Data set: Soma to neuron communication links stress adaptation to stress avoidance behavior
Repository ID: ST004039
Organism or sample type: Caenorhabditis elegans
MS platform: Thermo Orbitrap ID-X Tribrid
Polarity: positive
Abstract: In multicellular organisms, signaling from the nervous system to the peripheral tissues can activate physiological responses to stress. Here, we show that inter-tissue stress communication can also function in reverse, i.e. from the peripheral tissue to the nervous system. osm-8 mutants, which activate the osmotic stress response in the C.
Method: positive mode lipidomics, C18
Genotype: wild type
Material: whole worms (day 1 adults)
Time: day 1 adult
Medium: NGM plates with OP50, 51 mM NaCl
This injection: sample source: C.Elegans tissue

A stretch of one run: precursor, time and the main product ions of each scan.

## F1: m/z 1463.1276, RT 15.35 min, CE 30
[
167.826 ... 4;
184.073 ... 5;
191.944 ... 4;
591.535 ... 100;
592.541 ... 15;
860.048 ... 4
]

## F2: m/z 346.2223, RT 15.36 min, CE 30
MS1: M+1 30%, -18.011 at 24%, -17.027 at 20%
[
159.572 ... 100;
259.813 ... 88
]

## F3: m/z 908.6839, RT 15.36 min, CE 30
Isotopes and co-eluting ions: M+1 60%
[
122.964 ... 6;
184.073 ... 100;
284.043 ... 5;
643.146 ... 6
]

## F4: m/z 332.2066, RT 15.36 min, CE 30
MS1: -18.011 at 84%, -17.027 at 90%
[
51.779 ... 100;
55.401 ... 94;
67.562 ... 99
]

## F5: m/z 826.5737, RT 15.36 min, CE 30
[
162.955 ... 2;
184.073 ... 100
]

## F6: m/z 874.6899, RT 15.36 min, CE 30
[
97.873 ... 45;
184.075 ... 100;
797.927 ... 42;
867.823 ... 50
]

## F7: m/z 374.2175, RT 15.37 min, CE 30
[
86.556 ... 94;
91.017 ... 96;
101.961 ... 100;
103.836 ... 99
]

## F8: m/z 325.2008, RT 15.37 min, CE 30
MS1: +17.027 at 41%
[
59.953 ... 90;
73.569 ... 95;
120.603 ... 100
]

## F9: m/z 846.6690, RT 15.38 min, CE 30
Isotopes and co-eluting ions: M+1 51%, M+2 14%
[
184.073 ... 100;
788.617 ... 8
]

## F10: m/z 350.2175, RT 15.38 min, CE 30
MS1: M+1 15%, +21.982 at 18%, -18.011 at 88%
[
51.281 ... 100;
83.284 ... 68
]

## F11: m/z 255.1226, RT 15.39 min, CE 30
[
74.393 ... 91;
82.681 ... 93;
87.884 ... 94;
95.052 ... 88;
145.407 ... 87;
161.792 ... 87;
195.523 ... 100
]

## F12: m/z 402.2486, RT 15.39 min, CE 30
[
78.012 ... 51;
88.112 ... 100;
102.128 ... 65;
104.893 ... 42;
250.258 ... 41;
383.978 ... 54
]

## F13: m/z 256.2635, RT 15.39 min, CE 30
[
56.554 ... 16;
73.561 ... 17;
114.717 ... 14;
199.254 ... 16;
256.262 ... 100
]

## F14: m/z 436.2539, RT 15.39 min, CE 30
[
68.057 ... 13;
71.085 ... 26;
149.023 ... 100;
167.034 ... 30;
299.000 ... 14;
406.197 ... 15;
408.194 ... 14
]

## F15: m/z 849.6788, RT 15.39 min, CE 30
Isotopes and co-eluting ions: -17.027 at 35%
[
124.999 ... 2;
184.073 ... 100
]

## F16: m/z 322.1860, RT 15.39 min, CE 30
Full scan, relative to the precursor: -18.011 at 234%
[
56.023 ... 79;
82.815 ... 100;
86.208 ... 96;
124.194 ... 93;
157.519 ... 93
]

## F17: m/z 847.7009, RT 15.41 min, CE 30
[
102.055 ... 3;
184.052 ... 3;
184.073 ... 100;
185.077 ... 12;
665.549 ... 3;
789.621 ... 6
]

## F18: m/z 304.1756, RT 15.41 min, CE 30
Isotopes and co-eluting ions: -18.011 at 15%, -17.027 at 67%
[
60.888 ... 91;
102.203 ... 98;
133.250 ... 100
]

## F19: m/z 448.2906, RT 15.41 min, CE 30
[
59.060 ... 35;
88.112 ... 100;
430.819 ... 23;
431.072 ... 25
]

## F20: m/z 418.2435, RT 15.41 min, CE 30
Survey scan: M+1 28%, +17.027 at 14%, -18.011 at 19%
[
88.033 ... 50;
88.112 ... 100;
98.883 ... 48;
106.858 ... 53
]

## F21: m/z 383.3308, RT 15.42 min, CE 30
[
63.900 ... 14;
110.855 ... 15;
179.836 ... 18;
383.332 ... 100
]

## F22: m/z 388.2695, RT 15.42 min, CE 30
[
64.066 ... 37;
79.932 ... 37;
88.112 ... 100;
286.090 ... 38;
288.908 ... 38;
312.224 ... 39;
378.298 ... 44
]

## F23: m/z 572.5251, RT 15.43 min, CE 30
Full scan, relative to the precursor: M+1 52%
[
65.616 ... 86;
113.787 ... 94;
146.529 ... 100
]

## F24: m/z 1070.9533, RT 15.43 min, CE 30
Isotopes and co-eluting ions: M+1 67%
[
200.176 ... 16;
202.108 ... 43;
283.792 ... 23;
285.186 ... 32;
340.321 ... 100;
488.498 ... 19;
1012.463 ... 20
]

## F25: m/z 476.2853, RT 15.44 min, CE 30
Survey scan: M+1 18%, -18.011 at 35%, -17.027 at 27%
[
52.900 ... 70;
59.060 ... 100;
89.016 ... 73;
271.957 ... 70;
399.348 ... 88
]

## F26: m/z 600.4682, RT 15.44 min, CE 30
[
89.060 ... 80;
125.165 ... 33;
133.086 ... 100;
354.887 ... 30;
414.251 ... 30;
587.167 ... 34
]

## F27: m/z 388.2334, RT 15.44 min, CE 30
[
57.841 ... 35;
59.092 ... 42;
69.086 ... 42;
80.410 ... 32;
88.112 ... 100;
213.475 ... 38
]

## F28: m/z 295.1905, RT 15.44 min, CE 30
[
82.219 ... 100;
108.670 ... 95;
281.470 ... 97
]

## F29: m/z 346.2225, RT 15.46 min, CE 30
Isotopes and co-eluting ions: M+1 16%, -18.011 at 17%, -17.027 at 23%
[
52.633 ... 81;
81.759 ... 74;
89.362 ... 74;
163.892 ... 77;
183.296 ... 100;
197.517 ... 76;
198.469 ... 79;
224.794 ... 75;
307.081 ... 92
]

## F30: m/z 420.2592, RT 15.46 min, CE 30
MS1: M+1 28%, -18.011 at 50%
[
59.060 ... 100;
70.798 ... 100;
95.745 ... 89;
131.116 ... 96;
145.023 ... 91
]

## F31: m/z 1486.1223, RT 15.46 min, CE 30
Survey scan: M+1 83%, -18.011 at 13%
[
184.074 ... 22;
337.273 ... 58;
338.278 ... 18;
392.293 ... 12;
436.660 ... 4;
617.550 ... 100;
617.666 ... 8;
618.554 ... 74;
730.433 ... 5;
1311.795 ... 5;
1317.973 ... 5;
1371.669 ... 5
]

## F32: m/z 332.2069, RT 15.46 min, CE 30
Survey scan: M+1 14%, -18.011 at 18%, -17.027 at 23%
[
55.077 ... 71;
94.957 ... 71;
108.003 ... 75;
169.085 ... 100
]

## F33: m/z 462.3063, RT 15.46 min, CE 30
[
52.436 ... 73;
68.159 ... 76;
85.024 ... 69;
88.112 ... 100;
127.719 ... 75;
143.197 ... 81;
210.618 ... 79;
393.163 ... 88
]

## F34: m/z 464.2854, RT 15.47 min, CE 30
[
65.018 ... 41;
74.096 ... 100;
75.991 ... 40;
133.106 ... 42;
389.279 ... 40;
425.911 ... 47
]

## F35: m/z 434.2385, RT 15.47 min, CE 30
[
88.112 ... 100;
95.123 ... 41;
97.064 ... 41;
105.986 ... 41;
205.236 ... 47;
275.824 ... 41;
404.131 ... 42
]

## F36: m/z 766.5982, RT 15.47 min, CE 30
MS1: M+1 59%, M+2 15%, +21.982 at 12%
[
102.127 ... 36;
319.195 ... 100;
346.223 ... 33
]

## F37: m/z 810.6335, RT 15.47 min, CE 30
[
86.096 ... 24;
118.917 ... 4;
146.982 ... 100;
184.073 ... 72;
325.270 ... 4;
431.931 ... 4;
547.467 ... 6;
605.550 ... 29;
606.548 ... 5;
627.530 ... 59;
628.564 ... 14;
751.526 ... 25
]

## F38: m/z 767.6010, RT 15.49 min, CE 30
[
418.222 ... 98;
444.758 ... 94;
685.393 ... 100
]

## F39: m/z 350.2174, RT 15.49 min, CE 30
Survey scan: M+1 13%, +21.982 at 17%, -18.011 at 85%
[
69.516 ... 74;
73.291 ... 100;
79.568 ... 76;
81.909 ... 75;
88.311 ... 82;
97.066 ... 89;
114.480 ... 82;
129.341 ... 75
]

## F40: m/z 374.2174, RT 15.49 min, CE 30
[
75.931 ... 59;
88.112 ... 100;
88.904 ... 50;
297.909 ... 53
]

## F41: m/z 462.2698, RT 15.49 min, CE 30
[
88.112 ... 100;
102.128 ... 88;
141.817 ... 81;
310.950 ... 87;
354.737 ... 86
]

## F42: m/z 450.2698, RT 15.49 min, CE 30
[
58.990 ... 45;
60.907 ... 52;
88.112 ... 100;
94.006 ... 46;
113.060 ... 75;
163.198 ... 52
]

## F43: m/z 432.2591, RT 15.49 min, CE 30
[
88.112 ... 100;
130.962 ... 50;
307.124 ... 37;
362.094 ... 43
]

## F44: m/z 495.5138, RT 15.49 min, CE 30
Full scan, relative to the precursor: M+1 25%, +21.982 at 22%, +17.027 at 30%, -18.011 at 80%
[
59.060 ... 100;
81.070 ... 45;
83.085 ... 48;
95.086 ... 59;
107.927 ... 45;
109.101 ... 66;
111.117 ... 74;
162.114 ... 49;
322.937 ... 43
]

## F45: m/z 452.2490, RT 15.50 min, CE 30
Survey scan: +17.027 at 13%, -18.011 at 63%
[
89.060 ... 85;
91.992 ... 48;
133.085 ... 100;
239.149 ... 53;
399.424 ... 50;
434.475 ... 57
]

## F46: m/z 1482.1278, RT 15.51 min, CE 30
[
337.275 ... 50;
392.292 ... 15;
531.712 ... 8;
613.554 ... 100;
614.566 ... 8;
636.271 ... 7;
1272.659 ... 9
]

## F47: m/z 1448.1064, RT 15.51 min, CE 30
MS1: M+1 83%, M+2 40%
[
184.074 ... 13;
299.259 ... 14;
337.274 ... 55;
338.278 ... 18;
344.364 ... 14;
392.292 ... 18;
491.092 ... 12;
501.191 ... 14;
579.536 ... 100;
580.539 ... 59;
617.551 ... 20;
618.566 ... 16
]

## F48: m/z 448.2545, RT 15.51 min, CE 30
[
51.738 ... 31;
54.191 ... 25;
77.485 ... 29;
88.112 ... 100;
108.276 ... 33;
115.075 ... 34;
166.471 ... 25;
347.774 ... 30
]

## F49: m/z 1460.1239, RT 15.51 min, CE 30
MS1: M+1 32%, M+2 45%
[
337.274 ... 100;
338.279 ... 69;
339.279 ... 30;
515.741 ... 28;
591.535 ... 45;
918.247 ... 26;
1185.225 ... 28
]

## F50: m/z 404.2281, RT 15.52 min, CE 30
[
51.230 ... 58;
54.059 ... 47;
88.112 ... 100;
108.893 ... 51
]

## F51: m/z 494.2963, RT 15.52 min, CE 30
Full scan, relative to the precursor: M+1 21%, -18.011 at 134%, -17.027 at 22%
[
56.963 ... 87;
59.061 ... 83;
59.852 ... 91;
108.498 ... 90;
163.082 ... 100
]

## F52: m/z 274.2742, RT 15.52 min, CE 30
[
101.060 ... 25;
193.123 ... 25;
239.127 ... 23;
274.275 ... 100
]

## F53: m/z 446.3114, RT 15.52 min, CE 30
[
88.112 ... 100;
99.133 ... 34;
102.127 ... 33;
150.846 ... 35;
341.933 ... 29
]

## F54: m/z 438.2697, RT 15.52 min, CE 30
[
71.016 ... 47;
89.059 ... 79;
99.044 ... 48;
133.087 ... 100;
227.996 ... 43;
394.796 ... 45
]

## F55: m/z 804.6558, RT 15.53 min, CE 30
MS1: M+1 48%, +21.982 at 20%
[
126.936 ... 10;
178.206 ... 8;
184.074 ... 42;
250.253 ... 14;
251.259 ... 17;
268.264 ... 57;
269.268 ... 39;
286.274 ... 13;
287.279 ... 12;
373.003 ... 9;
422.845 ... 9;
424.489 ... 8;
607.580 ... 12;
608.591 ... 19;
624.604 ... 17;
625.595 ... 36;
626.600 ... 100;
644.607 ... 14
]

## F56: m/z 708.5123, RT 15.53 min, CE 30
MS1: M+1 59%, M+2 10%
[
199.230 ... 6;
439.203 ... 14;
495.266 ... 100;
496.265 ... 7;
551.329 ... 94;
552.332 ... 12;
607.389 ... 64;
663.454 ... 33
]

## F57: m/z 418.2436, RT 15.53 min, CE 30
[
59.060 ... 52;
88.112 ... 100;
179.818 ... 43;
197.844 ... 41
]

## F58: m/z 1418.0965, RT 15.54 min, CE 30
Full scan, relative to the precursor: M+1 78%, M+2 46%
[
185.232 ... 8;
299.258 ... 88;
300.263 ... 15;
307.299 ... 10;
337.273 ... 100;
338.277 ... 40;
365.138 ... 9;
392.291 ... 49;
525.152 ... 12
]

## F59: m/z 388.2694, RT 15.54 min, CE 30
[
88.112 ... 100;
141.079 ... 20;
186.139 ... 27;
299.149 ... 23
]

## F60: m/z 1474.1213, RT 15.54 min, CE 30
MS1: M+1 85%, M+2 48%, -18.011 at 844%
[
337.274 ... 23;
388.938 ... 15;
605.549 ... 100;
643.570 ... 20;
770.144 ... 17
]

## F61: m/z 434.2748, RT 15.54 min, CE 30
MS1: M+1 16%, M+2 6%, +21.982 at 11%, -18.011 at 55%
[
55.949 ... 49;
88.112 ... 100;
109.988 ... 47;
137.927 ... 54;
207.066 ... 47;
322.180 ... 49;
348.163 ... 49;
361.949 ... 55
]

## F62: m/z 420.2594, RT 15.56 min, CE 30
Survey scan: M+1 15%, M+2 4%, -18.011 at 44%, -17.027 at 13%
[
53.050 ... 73;
59.060 ... 85;
88.112 ... 100;
125.902 ... 82;
400.207 ... 75
]

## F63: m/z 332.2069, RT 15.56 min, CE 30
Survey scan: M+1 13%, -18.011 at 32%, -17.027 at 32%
[
61.334 ... 67;
72.399 ... 51;
84.686 ... 60;
88.112 ... 100;
145.439 ... 50;
155.336 ... 59;
164.864 ... 51;
169.086 ... 71;
214.301 ... 63;
223.556 ... 53;
235.364 ... 58;
305.430 ... 63
]
